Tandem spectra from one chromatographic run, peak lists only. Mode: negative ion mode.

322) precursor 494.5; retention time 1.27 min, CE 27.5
160.9 (I=100)
239.2 (I=10)
268.3 (I=13)
396.3 (I=30)
403.9 (I=11)
413.1 (I=13)
434.1 (I=28)
455.2 (I=69)
464.0 (I=51)
485.1 (I=46)

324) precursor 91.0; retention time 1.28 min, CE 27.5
59.0 (I=6)
71.0 (I=8)
89.0 (I=5)
90.9 (I=100)

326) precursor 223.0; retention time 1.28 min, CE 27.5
205.1 (I=41)
206.1 (I=100)

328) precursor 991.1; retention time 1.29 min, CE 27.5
665.1 (I=66)
666.0 (I=100)
750.1 (I=39)
768.0 (I=23)
827.2 (I=51)
828.1 (I=100)
911.5 (I=27)
912.2 (I=55)
929.9 (I=29)
972.1 (I=28)

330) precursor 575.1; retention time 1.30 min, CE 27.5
276.0 (I=12)
404.9 (I=9)
462.8 (I=16)
494.1 (I=16)
497.8 (I=11)
515.1 (I=42)
536.0 (I=100)
545.1 (I=49)
556.2 (I=12)
565.0 (I=54)

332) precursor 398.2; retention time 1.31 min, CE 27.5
175.0 (I=5)
218.0 (I=100)
219.1 (I=10)

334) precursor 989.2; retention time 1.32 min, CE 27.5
545.4 (I=12)
574.9 (I=13)
605.0 (I=46)
647.0 (I=16)
665.1 (I=90)
707.3 (I=19)
766.9 (I=32)
827.0 (I=100)
911.3 (I=14)
929.1 (I=19)

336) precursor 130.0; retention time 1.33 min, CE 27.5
130.1 (I=100)

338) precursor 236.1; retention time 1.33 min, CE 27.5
192.0 (I=100)

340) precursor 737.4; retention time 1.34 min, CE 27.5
575.0 (I=13)
596.3 (I=15)
617.2 (I=10)
626.2 (I=16)
656.1 (I=80)
677.2 (I=57)
698.1 (I=100)
698.8 (I=10)
707.0 (I=50)
707.7 (I=8)

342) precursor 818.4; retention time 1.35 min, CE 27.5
485.1 (I=5)
656.1 (I=27)
677.3 (I=33)
698.0 (I=25)
707.1 (I=12)
737.2 (I=100)
758.2 (I=51)
779.1 (I=82)
788.2 (I=39)

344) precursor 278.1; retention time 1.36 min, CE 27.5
101.0 (I=7)
116.1 (I=12)
158.1 (I=5)
161.0 (I=10)
187.9 (I=100)
218.1 (I=10)
230.0 (I=43)
260.0 (I=11)

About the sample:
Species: Rattus norvegicus
Instrument: Thermo Q Exactive Orbitrap
Study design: Study of cerebral metabolite pools in rat brain after acute cocaine injection and after withdrawal following repeated cocaine, compared with controls.
Preparation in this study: Brain hemisphere flash frozen in liquid nitrogen; reversed phase ACE Excel 2 C18-PFP column (100 x 2.1 mm, 2 um); Thermo Q Exactive Orbitrap, positive and negative modes.
This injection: method: negative mode, reversed phase C18-PFP; material: brain tissue; chromatography: Reversed phase; ACE Excel 2 C18-PFP (100 x 2.1mm, 2um)
Study: Cocaine administration and withdrawal
Repository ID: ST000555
